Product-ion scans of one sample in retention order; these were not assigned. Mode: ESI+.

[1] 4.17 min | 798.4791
{798.475, 100}
{391.282, 51}
{780.546, 13}
{149.023, 10}
{184.073, 8}
{780.572, 5}
{279.159, 5}
{699.372, 3}
{167.033, 3}
{699.398, 2}
{119.085, 2}
{100.112, 2}
{261.155, 2}
{738.474, 2}
{408.305, 1}
{736.375, 1}
{699.339, 1}

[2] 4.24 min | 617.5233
{617.515, 100}
{59.063, 17}
{599.429, 8}
{558.167, 8}
{582.446, 4}
{428.322, 4}
{59.071, 4}
{319.190, 4}
{319.223, 3}
{496.878, 3}
{100.111, 3}
{433.164, 3}
{561.262, 3}
{120.082, 2}
{88.111, 1}

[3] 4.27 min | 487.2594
{487.258, 100}
{353.180, 20}
{353.195, 14}
{323.178, 9}
{83.049, 6}
{171.119, 4}
{88.118, 4}
{339.029, 4}
{133.063, 2}
{100.113, 2}
{215.078, 1}
{426.967, 1}
{147.086, 1}

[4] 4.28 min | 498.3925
{498.393, 100}
{399.250, 52}
{100.112, 36}
{378.271, 28}
{372.970, 23}
{377.271, 13}
{299.162, 9}
{411.280, 8}
{199.071, 7}
{344.942, 7}
{463.415, 6}
{385.008, 5}
{275.268, 4}
{445.395, 4}
{438.281, 4}
{88.110, 2}
{83.085, 2}
{399.182, 2}
{344.917, 2}
{88.117, 2}
{344.961, 1}
{143.008, 1}

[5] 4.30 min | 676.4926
{676.492, 100}
{616.176, 45}
{100.114, 8}
{577.389, 2}
{184.070, 1}
{616.124, 1}
{616.411, 1}
{559.471, 1}
{557.171, 1}

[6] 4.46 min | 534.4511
{534.448, 100}
{435.348, 84}
{100.113, 30}
{439.129, 15}
{474.268, 12}
{397.041, 10}
{517.413, 10}
{517.306, 9}
{517.230, 8}
{323.221, 8}
{361.324, 8}
{197.129, 8}
{427.093, 7}
{379.288, 7}
{295.183, 6}
{433.147, 6}
{474.232, 5}
{417.346, 5}
{351.252, 5}
{360.313, 4}
{435.265, 4}
{177.119, 4}
{196.920, 3}
{452.377, 3}
{452.403, 3}
{435.226, 3}
{155.083, 3}
{83.088, 3}
{532.609, 3}
{516.213, 3}
{376.297, 2}
{88.111, 2}
{411.096, 2}
{409.098, 2}
{373.346, 2}
{209.120, 2}

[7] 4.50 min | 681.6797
{344.351, 100}
{621.312, 67}
{681.686, 45}
{621.423, 14}
{646.471, 9}
{492.371, 5}
{664.482, 5}
{59.063, 4}
{622.319, 3}
{622.461, 3}
{621.359, 3}
{621.409, 3}
{364.235, 3}

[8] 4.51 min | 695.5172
{695.508, 100}
{636.436, 22}
{512.443, 17}
{580.538, 10}
{74.098, 1}
{472.444, 1}

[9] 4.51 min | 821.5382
{786.497, 100}
{350.166, 75}
{568.333, 54}
{219.176, 33}
{603.334, 19}
{384.161, 17}
{762.474, 14}
{804.505, 13}
{201.157, 10}
{818.947, 8}
{722.373, 7}
{761.356, 6}
{638.479, 6}
{614.388, 6}
{385.159, 5}
{184.078, 4}
{506.212, 4}
{717.511, 4}
{776.469, 4}
{761.479, 4}
{759.346, 4}
{804.547, 3}

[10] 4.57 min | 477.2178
{417.159, 100}
{335.177, 49}
{361.095, 35}
{279.115, 22}
{271.205, 17}
{223.052, 14}
{305.034, 12}
{215.143, 8}
{477.219, 7}
{213.165, 3}
{243.173, 3}
{193.042, 2}
{159.080, 2}

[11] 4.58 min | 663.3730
{663.368, 100}
{621.310, 31}
{509.176, 20}
{184.071, 15}
{565.249, 13}
{603.384, 12}
{622.297, 11}
{622.329, 8}
{185.075, 6}
{645.465, 5}
{605.306, 5}
{551.335, 5}
{603.335, 4}
{645.503, 4}
{643.291, 4}
{186.075, 4}
{279.114, 4}
{526.207, 3}
{646.362, 3}
{603.309, 3}
{59.063, 2}
{607.406, 2}
{184.083, 2}
{215.140, 2}
{185.069, 1}
{185.080, 1}
{454.135, 1}
{100.111, 1}
{223.061, 1}

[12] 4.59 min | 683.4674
{623.316, 100}
{622.312, 16}
{511.189, 13}
{567.253, 12}
{510.188, 8}
{566.253, 6}
{621.312, 3}
{455.130, 2}
{509.186, 2}

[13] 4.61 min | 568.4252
{568.422, 100}
{512.198, 22}
{476.366, 9}
{224.056, 5}
{338.258, 4}
{511.176, 4}
{550.424, 4}
{550.494, 4}
{532.401, 4}
{456.132, 3}
{430.329, 3}
{533.455, 3}
{241.191, 2}
{280.111, 2}
{225.058, 2}
{415.337, 2}
{184.068, 2}
{171.113, 2}
{158.112, 1}
{323.230, 1}
{282.119, 1}
{119.085, 1}
{223.048, 1}
{95.054, 1}
{143.088, 1}
{135.119, 1}
{133.097, 1}
{511.203, 1}
{265.191, 1}
{159.118, 1}

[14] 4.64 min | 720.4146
{720.413, 100}
{621.310, 35}
{100.113, 22}
{83.087, 3}
{509.186, 3}
{565.249, 2}
{718.112, 2}
{55.058, 1}
{433.156, 1}

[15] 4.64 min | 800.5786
{782.567, 100}
{800.575, 84}
{184.073, 24}
{621.318, 3}
{180.150, 2}

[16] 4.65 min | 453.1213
{453.124, 100}
{223.051, 23}
{397.059, 19}
{205.037, 4}
{241.060, 3}
{187.034, 2}
{129.009, 1}
{159.083, 1}
{279.116, 1}
{195.054, 1}
{239.048, 1}
{147.018, 1}
{141.011, 1}
{303.029, 1}
{141.065, 1}
{143.084, 1}
{397.086, 1}
{175.015, 1}
{142.071, 1}
{317.102, 1}
{239.151, 1}
{231.077, 1}

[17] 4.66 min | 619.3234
{619.285, 100}
{619.414, 24}
{619.194, 22}
{619.474, 15}
{619.339, 5}
{619.510, 4}

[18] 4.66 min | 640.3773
{623.314, 100}
{567.253, 30}
{511.191, 26}
{510.189, 15}
{566.250, 10}
{455.128, 8}
{622.312, 7}
{454.126, 6}
{336.181, 5}
{337.184, 4}
{280.118, 4}
{223.052, 4}
{509.185, 3}
{279.115, 3}
{335.177, 3}
{272.209, 3}
{224.055, 3}
{281.121, 2}
{271.206, 2}
{273.212, 2}

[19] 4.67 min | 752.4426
{752.440, 100}
{132.139, 73}
{132.112, 2}
{86.098, 2}
{711.242, 2}
{621.302, 2}

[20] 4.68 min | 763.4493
{143.154, 100}
{143.118, 45}
{703.301, 45}
{621.307, 8}
{722.253, 7}
{721.302, 5}
{184.074, 4}
{643.294, 3}
{622.315, 3}
{721.542, 2}
{719.325, 2}

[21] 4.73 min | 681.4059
{621.308, 100}
{509.184, 24}
{565.246, 21}
{453.121, 6}
{335.177, 6}
{279.114, 4}
{271.206, 3}
{622.313, 3}
{223.051, 2}

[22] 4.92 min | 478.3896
{478.384, 100}
{88.113, 94}
{88.077, 22}
{433.329, 6}
{149.025, 3}

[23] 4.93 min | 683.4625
{683.465, 100}
{494.394, 28}
{384.242, 12}
{493.393, 11}
{383.244, 10}
{623.309, 9}
{59.063, 5}
{622.328, 4}
{666.349, 3}
{566.254, 3}
{567.253, 3}
{109.103, 2}
{624.432, 2}
{623.464, 2}
{610.265, 2}
{623.332, 2}
{545.282, 1}
{681.272, 1}
{410.264, 1}
{610.290, 1}
{666.487, 1}
{511.176, 1}
{511.199, 1}
{409.254, 1}
{155.111, 1}
{156.111, 1}
{621.316, 1}
{510.183, 1}
{111.077, 1}

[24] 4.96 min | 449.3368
{449.341, 100}
{59.063, 59}
{350.340, 24}
{366.214, 3}
{366.187, 1}

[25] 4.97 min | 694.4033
{694.393, 100}
{579.533, 54}
{74.098, 7}
{407.259, 3}
{677.497, 1}

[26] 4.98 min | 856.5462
{798.535, 100}
{796.532, 58}
{796.479, 53}
{838.557, 48}
{184.075, 32}
{796.443, 26}
{797.439, 23}
{794.824, 17}
{757.429, 17}
{327.193, 14}
{100.110, 12}
{796.508, 11}
{721.442, 11}
{133.082, 9}
{478.313, 9}
{59.063, 8}

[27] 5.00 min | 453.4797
{354.380, 100}
{100.114, 93}
{453.474, 51}
{88.116, 44}
{210.153, 33}
{354.331, 27}
{393.311, 22}
{393.300, 19}
{102.134, 15}
{366.383, 14}
{354.300, 14}
{333.126, 13}
{366.367, 12}
{133.085, 11}
{436.361, 10}
{352.349, 9}
{336.257, 9}
{59.064, 7}
{88.083, 7}
{83.087, 7}
{183.153, 7}
{418.346, 5}
{393.320, 5}
{240.145, 4}
{155.012, 3}

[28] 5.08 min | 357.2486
{357.249, 100}
{348.244, 21}
{162.946, 16}
{222.019, 7}
{264.267, 5}
{118.921, 5}
{236.232, 5}
{236.243, 4}
{100.111, 4}
{136.932, 3}
{88.113, 3}
{340.345, 2}
{340.176, 2}
{340.335, 2}
{79.057, 2}
{342.251, 1}
{166.063, 1}
{258.154, 1}
{254.905, 1}
{86.098, 1}
{59.066, 1}
{77.040, 1}
{109.097, 1}
{240.039, 1}
{239.139, 1}
{93.075, 1}
{339.202, 1}
{83.084, 1}
{107.088, 1}
{184.077, 1}

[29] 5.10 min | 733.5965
{675.543, 100}
{184.073, 28}
{733.595, 19}

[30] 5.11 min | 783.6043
{698.527, 100}
{184.072, 56}
{639.458, 30}
{725.558, 29}
{765.567, 12}
{59.061, 11}
{697.529, 11}
{413.269, 10}
{600.492, 10}
{185.073, 9}
{515.455, 8}
{514.464, 5}
{725.533, 5}
{723.544, 4}
{624.503, 4}
{766.545, 4}
{721.522, 4}

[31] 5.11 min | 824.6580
{824.661, 100}
{493.389, 30}
{806.563, 28}
{765.495, 21}
{383.240, 15}
{184.072, 12}
{641.505, 9}
{697.521, 8}
{100.112, 6}
{617.409, 4}
{766.547, 4}
{720.504, 4}
{806.659, 4}
{641.471, 4}
{806.615, 4}
{409.253, 3}
{641.541, 3}
{681.555, 2}
{665.505, 1}

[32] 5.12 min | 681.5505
{681.551, 100}
{622.474, 29}
{498.484, 11}
{621.309, 8}
{468.475, 2}
{565.257, 2}
{509.186, 2}
{492.482, 1}
{474.464, 1}
{664.440, 1}
{59.065, 1}
{679.392, 1}

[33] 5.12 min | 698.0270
{638.452, 100}
{514.461, 69}
{639.459, 34}
{698.032, 25}
{515.464, 25}
{695.308, 4}
{667.898, 3}
{638.162, 3}
{146.981, 3}

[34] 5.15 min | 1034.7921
{697.529, 100}
{1034.807, 74}
{697.504, 38}
{999.726, 22}
{639.479, 17}
{698.517, 15}
{643.289, 15}
{638.450, 13}
{644.273, 11}
{412.381, 10}
{644.330, 8}
{413.383, 7}
{1004.650, 5}
{897.469, 5}
{697.554, 4}
{100.113, 2}
{644.294, 2}

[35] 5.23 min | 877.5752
{600.506, 100}
{860.609, 88}
{842.592, 50}
{518.491, 49}
{599.502, 16}
{860.540, 15}
{778.525, 10}
{536.505, 8}
{262.250, 7}
{778.555, 5}
{313.275, 4}
{680.563, 3}
{500.473, 3}
{184.075, 3}
{698.541, 3}
{723.556, 2}
{535.492, 2}

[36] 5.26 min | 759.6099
{701.559, 100}
{184.074, 26}
{759.602, 24}

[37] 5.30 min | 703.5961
{184.074, 100}
{185.077, 33}
{186.077, 15}
{685.558, 5}

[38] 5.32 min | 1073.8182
{723.537, 100}
{1073.816, 82}
{664.470, 18}
{665.476, 7}
{540.482, 4}
{724.518, 2}
{724.560, 2}

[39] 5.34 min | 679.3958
{184.074, 100}
{59.063, 30}
{185.077, 24}
{621.348, 11}
{186.079, 6}

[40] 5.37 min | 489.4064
{489.404, 100}
{59.062, 16}
{431.349, 12}
{472.339, 10}
{487.862, 4}
{160.995, 2}
{273.119, 1}
{99.090, 1}
{89.062, 1}
{177.091, 1}
{165.089, 1}

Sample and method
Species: Homo sapiens
Run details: material: plasma; treatment: peak exercise; clinical group: scleroderma, low risk of PAH; method: reversed-phase LC-MS, positive mode, QTOF
Project: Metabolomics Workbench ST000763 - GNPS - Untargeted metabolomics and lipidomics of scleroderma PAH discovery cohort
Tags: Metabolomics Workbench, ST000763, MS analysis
